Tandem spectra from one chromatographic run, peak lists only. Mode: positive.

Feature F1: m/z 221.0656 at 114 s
107.063  22, 108.071  80, 109.073  6, 159.084  9, 167.028  4, 169.066  10, 170.072  6, 185.084  77, 186.093  100, 187.095  12.

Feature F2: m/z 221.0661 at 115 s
80.052  4, 107.064  29, 108.071  75, 159.080  10, 168.060  3, 169.067  4, 170.075  5, 185.085  81, 186.092  100, 187.094  6.

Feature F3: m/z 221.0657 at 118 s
107.064  31, 108.071  78, 109.076  4, 158.073  4, 159.083  7, 169.064  4, 170.075  5, 185.084  70, 186.093  100, 187.096  5.

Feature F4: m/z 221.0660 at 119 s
107.063  27, 108.071  70, 109.075  4, 159.081  5, 169.065  7, 170.074  8, 185.085  88, 186.092  100, 187.096  9, 221.064  22.

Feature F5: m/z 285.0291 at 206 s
92.053  62, 93.057  3, 108.048  97, 109.050  4, 110.064  7, 120.058  4, 130.020  10, 132.016  4, 156.014  100, 157.017  6.

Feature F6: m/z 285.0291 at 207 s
65.044  3, 92.053  72, 93.057  4, 108.048  100, 109.051  5, 110.064  10, 120.059  5, 130.019  11, 156.014  88, 157.017  5.

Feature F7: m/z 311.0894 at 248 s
92.053  20, 108.048  33, 154.064  10, 155.072  8, 156.014  41, 156.080  100, 157.082  6, 173.061  6, 218.026  8, 245.106  12.

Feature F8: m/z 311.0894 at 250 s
92.053  23, 108.048  38, 154.064  10, 155.072  8, 156.014  38, 156.080  100, 157.083  6, 173.061  8, 218.025  8, 245.106  10.

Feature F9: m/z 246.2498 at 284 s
88.079  27, 102.095  26, 106.089  43, 203.222  17, 228.236  100.

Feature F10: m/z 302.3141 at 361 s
70.071  20, 88.080  52, 106.089  23, 131.001  19, 258.282  23, 284.296  100, 285.301  35.

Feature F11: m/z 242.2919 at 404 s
71.076  23, 71.091  43, 85.106  100.

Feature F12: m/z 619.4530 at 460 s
289.940  13, 393.973  18, 413.981  16, 415.964  11, 475.991  12, 477.990  48, 478.984  11, 540.006  100, 541.008  14, 558.016  37.

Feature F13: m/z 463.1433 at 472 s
207.037  11, 223.066  67, 224.066  10, 225.044  94, 226.046  13, 281.053  18, 283.032  10, 285.010  12, 299.063  100, 300.061  35.

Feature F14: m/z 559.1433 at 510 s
223.065  74, 224.069  35, 225.051  44, 285.011  26, 287.012  25, 299.063  63, 300.062  36, 301.061  69, 357.071  100, 358.072  24.

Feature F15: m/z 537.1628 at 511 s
73.050  20, 223.065  63, 225.044  51, 267.002  20, 285.011  69, 299.064  62, 300.064  23, 355.072  100, 356.070  28, 357.069  24.

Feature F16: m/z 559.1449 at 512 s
223.065  100, 225.056  48, 227.043  38, 281.052  37, 287.010  42, 299.065  81, 300.063  46, 301.059  77, 356.075  62, 357.074  86.

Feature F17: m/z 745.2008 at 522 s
175.133  71, 186.127  71, 233.180  100, 380.251  60, 389.249  58, 409.268  94, 447.300  64, 503.320  59, 505.338  79, 737.497  76.

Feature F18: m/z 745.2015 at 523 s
108.091  59, 175.136  85, 233.178  95, 389.250  75, 447.294  71, 467.313  91, 496.831  60, 505.338  61, 612.416  100, 680.476  64.

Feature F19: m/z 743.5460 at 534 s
108.091  60, 117.094  100, 157.125  59, 175.134  86, 313.196  62, 409.265  54, 467.310  73, 496.828  53, 554.381  50, 737.503  66.

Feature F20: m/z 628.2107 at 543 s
223.066  50, 224.066  12, 225.046  25, 285.011  38, 299.064  53, 355.071  100, 356.071  42, 357.070  20, 359.030  31, 371.103  34.

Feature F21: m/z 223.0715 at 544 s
132.963  16, 169.036  14, 191.002  27, 207.036  45, 208.039  9, 209.015  100, 210.015  15.

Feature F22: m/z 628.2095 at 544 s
223.065  55, 225.045  23, 285.011  33, 299.065  54, 300.064  17, 355.071  100, 356.071  36, 357.070  20, 359.029  25, 371.103  22.

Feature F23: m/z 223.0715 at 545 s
191.002  16, 207.034  42, 209.014  100, 209.990  14, 211.008  19.

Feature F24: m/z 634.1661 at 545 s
117.094  33, 223.065  47, 225.041  36, 287.005  31, 300.066  33, 301.060  67, 356.067  65, 357.069  100, 358.068  93, 359.069  64.

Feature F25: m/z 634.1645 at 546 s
108.087  62, 117.092  40, 223.064  80, 225.061  51, 300.065  52, 301.062  100, 356.069  43, 357.072  63, 358.066  66, 631.434  41.

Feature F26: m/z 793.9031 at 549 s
81.036  49, 108.091  51, 115.079  82, 117.093  100, 157.126  80, 175.135  46, 438.287  44, 438.790  43, 482.320  52, 791.540  48.

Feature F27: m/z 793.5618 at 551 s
99.084  72, 108.091  77, 117.096  100, 157.106  62, 175.137  49, 186.125  57, 244.168  69, 511.842  47, 679.464  78.

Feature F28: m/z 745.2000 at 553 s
117.095  56, 157.107  61, 175.134  56, 409.272  76, 438.294  61, 438.793  53, 467.307  62, 679.457  54, 742.996  53, 743.502  100.

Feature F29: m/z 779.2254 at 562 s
108.090  68, 115.079  36, 117.094  100, 137.112  43, 157.129  54, 175.135  50, 233.174  50, 737.499  33, 776.769  30, 777.028  42.

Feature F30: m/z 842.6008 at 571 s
117.094  100, 157.102  25, 157.128  36, 175.136  55, 215.154  26, 284.817  31, 389.253  30, 467.806  25, 526.338  46, 621.416  29.

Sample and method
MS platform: impact
Run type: blank
Method: LC-MS C18 positive ESI, maXis Impact
